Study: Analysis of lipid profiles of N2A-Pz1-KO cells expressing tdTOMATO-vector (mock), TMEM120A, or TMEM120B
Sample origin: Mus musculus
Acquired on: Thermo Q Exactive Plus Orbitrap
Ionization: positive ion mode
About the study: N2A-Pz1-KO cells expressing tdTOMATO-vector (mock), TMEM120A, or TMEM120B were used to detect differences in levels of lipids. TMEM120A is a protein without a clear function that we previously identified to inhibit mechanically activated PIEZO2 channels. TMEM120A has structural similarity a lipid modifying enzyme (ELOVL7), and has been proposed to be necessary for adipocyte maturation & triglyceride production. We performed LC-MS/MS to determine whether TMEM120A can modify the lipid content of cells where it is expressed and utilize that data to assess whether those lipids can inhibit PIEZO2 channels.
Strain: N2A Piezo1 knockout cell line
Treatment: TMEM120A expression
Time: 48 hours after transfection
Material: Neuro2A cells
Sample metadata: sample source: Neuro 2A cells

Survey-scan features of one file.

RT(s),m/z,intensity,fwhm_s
862,825.6833,1.1e5,10
862,799.6033,6.3e5,14
862,848.6510,3.3e5,13
862,699.2549,1.7e5,11
862,832.6886,1.4e5,15
862,539.5028,1.0e5,8
862,919.6808,9.5e4,5
863,792.6375,8.3e5,13
863,635.5431,4.6e5,12
863,752.5644,2.1e5,3
863,845.6466,1.8e5,18
863,900.6674,1.5e5,10
863,883.2785,9.8e4,3
863,689.5744,2.1e5,11
863,542.5136,1.3e5,13
863,564.9880,1.2e5,6
863,372.3181,1.0e5,5
863,795.6073,1.0e5,7
863,643.5289,9.1e4,9
864,851.6913,6.3e5,15
864,604.5773,3.2e5,11
864,566.5690,2.9e5,11
864,810.6521,1.7e5,15
864,588.5568,1.5e5,7
864,764.6422,1.4e5,12
864,878.7102,1.4e5,7
864,806.6044,1.3e5,19
864,598.5397,6.1e5,12
864,785.6684,4.7e5,15
864,576.5060,1.7e5,15
864,784.6115,1.5e5,6
864,346.3324,1.4e5,9
864,589.9194,1.2e5,12
864,652.6701,9.1e4,9
865,612.5643,3.4e5,8
865,803.6606,2.5e5,11
865,793.6397,1.9e5,11
865,550.6277,1.0e5,3
865,792.6679,9.7e4,8
865,763.6395,5.2e5,14
865,509.5399,2.9e5,11
865,854.6616,1.5e5,11
865,837.6718,1.2e5,10
866,917.7665,1.1e5,10
866,716.6754,1.0e5,15
866,563.5028,9.7e4,5
866,872.6705,9.6e4,11
866,786.6715,1.5e5,9
867,611.5599,8.5e5,15
867,876.7035,7.3e5,13
867,783.6080,5.1e5,13
867,638.5612,3.1e5,9
867,861.7405,1.8e5,5
867,808.6408,1.7e5,12
867,833.7094,1.6e5,13
867,630.5741,1.4e5,10
867,665.5106,1.4e5,10
867,553.5660,1.2e5,10
867,568.5658,8.4e4,11
867,835.6646,7.2e5,14
867,832.2390,5.8e5,13
867,848.6140,1.7e5,15
867,820.6773,1.6e5,9
867,876.7597,1.2e5,12
867,591.5703,1.1e5,6
867,610.6601,8.5e4,9
868,776.6054,2.8e5,7
868,839.6987,2.3e5,12
868,849.6547,2.3e5,11
868,633.6150,1.2e5,9
868,681.6858,1.1e5,8
868,812.6524,9.7e4,8
868,618.5448,8.9e4,9
868,807.1341,8.9e4,5
868,576.5706,3.9e5,11
868,570.5170,3.6e5,9
868,834.6567,2.1e5,12
868,714.5869,1.8e5,21
868,808.6202,1.6e5,12
868,903.7512,1.3e5,7
868,731.6056,9.7e4,5
869,974.7488,4.4e5,13
869,834.2366,3.8e5,11
869,553.5092,2.2e5,11
869,472.4356,9.2e4,5
869,624.5553,5.5e5,13
869,803.6891,3.5e5,8
869,641.5109,1.7e5,13
869,650.0043,1.3e5,21
869,653.5592,1.0e5,8
870,637.5755,2.2e5,13
870,529.5094,2.1e5,10
870,687.5950,1.8e5,14
870,794.6416,1.5e5,16
870,622.6129,1.1e5,10
870,506.4199,1.0e5,4
870,504.5133,9.7e4,9
871,975.7522,2.8e5,13
871,616.5639,1.2e5,13
871,653.9986,1.2e5,13
871,1030.8028,9.6e4,5
871,625.5586,2.8e5,12
871,1071.5825,1.7e5,12
871,890.6614,1.6e5,22
871,840.7018,1.5e5,10
871,792.6124,1.3e5,9
871,977.7592,1.2e5,9
871,757.6374,9.8e4,10
871,707.5406,9.4e4,3
872,569.5133,8.5e5,11
872,864.6446,7.3e5,12
872,656.6179,3.1e5,12
872,798.6804,2.4e5,9
872,902.6830,1.5e5,15
872,916.6774,1.3e5,6
872,600.5192,1.0e5,10
872,1187.0201,9.9e4,5
872,727.6911,8.9e4,3
872,826.6674,7.3e5,13
872,686.5920,4.5e5,13
872,602.5860,3.5e5,8
872,820.6581,2.6e5,14
872,608.5606,2.6e5,13
872,678.5716,2.4e5,10
872,804.6465,2.2e5,11
872,596.5880,2.2e5,10
872,670.6333,2.1e5,13
872,466.4249,1.8e5,12
872,619.5171,1.6e5,11
872,648.5552,1.3e5,10
872,669.5653,1.3e5,13
872,902.7195,1.3e5,12
872,642.5788,9.8e4,7
873,850.6665,4.7e5,16
873,614.5712,4.1e5,7
873,827.6983,3.8e5,15
873,652.5559,3.8e5,12
873,825.6186,3.4e5,9
873,629.5704,3.1e5,9
873,708.6280,1.3e5,10
873,721.7169,1.3e5,3
873,741.7072,8.4e4,4
873,535.5080,5.0e5,10
873,785.6242,3.1e5,13
873,572.5610,2.5e5,10
873,683.6367,2.1e5,7
873,668.5947,1.9e5,5
873,772.2731,1.9e5,10
873,733.7171,1.2e5,9
874,827.6706,4.3e5,16
874,343.1534,2.5e5,27
874,648.6175,1.5e5,10
874,1186.0162,1.4e5,7
874,655.5861,1.4e5,15
874,461.3660,1.1e5,14
874,609.5639,9.8e4,10
874,430.2583,8.7e4,5
874,677.5680,5.5e5,11
874,976.7559,2.2e5,12
874,546.5362,1.8e5,10
874,660.6129,1.7e5,17
874,640.6229,8.7e4,4
875,824.6155,5.1e5,12
875,756.6338,1.7e5,25
875,699.6317,1.7e5,17
875,728.6028,1.1e5,16
875,1002.7718,1.1e5,3
875,669.5972,9.4e4,5
875,830.6619,8.3e5,13
875,618.5140,7.5e5,10
875,784.6210,5.7e5,13
875,906.2579,4.6e5,10
875,908.2562,2.8e5,12
875,696.6494,2.7e5,13
875,558.4875,2.4e5,11
875,674.5706,1.3e5,8
875,642.6026,1.2e5,7
875,654.6022,1.1e5,12
875,730.6182,1.1e5,7
876,641.5911,4.7e5,10
876,682.6334,4.5e5,11
876,596.5326,3.7e5,11
876,628.6015,3.5e5,9
876,746.6272,3.4e5,8
876,789.6832,1.8e5,6
876,420.3183,1.7e5,94
876,657.6213,1.6e5,12
876,315.1221,1.4e5,16
876,692.5582,1.1e5,8
876,871.6872,1.0e5,4
876,694.6334,9.7e4,4
876,920.6936,4.5e5,15
876,708.6491,2.9e5,10
876,814.6688,2.0e5,6
876,716.6027,2.0e5,12
876,622.6025,1.9e5,11
876,311.2575,1.9e5,12
876,609.6005,1.6e5,8
876,565.5184,1.3e5,13
876,846.0812,1.2e5,7
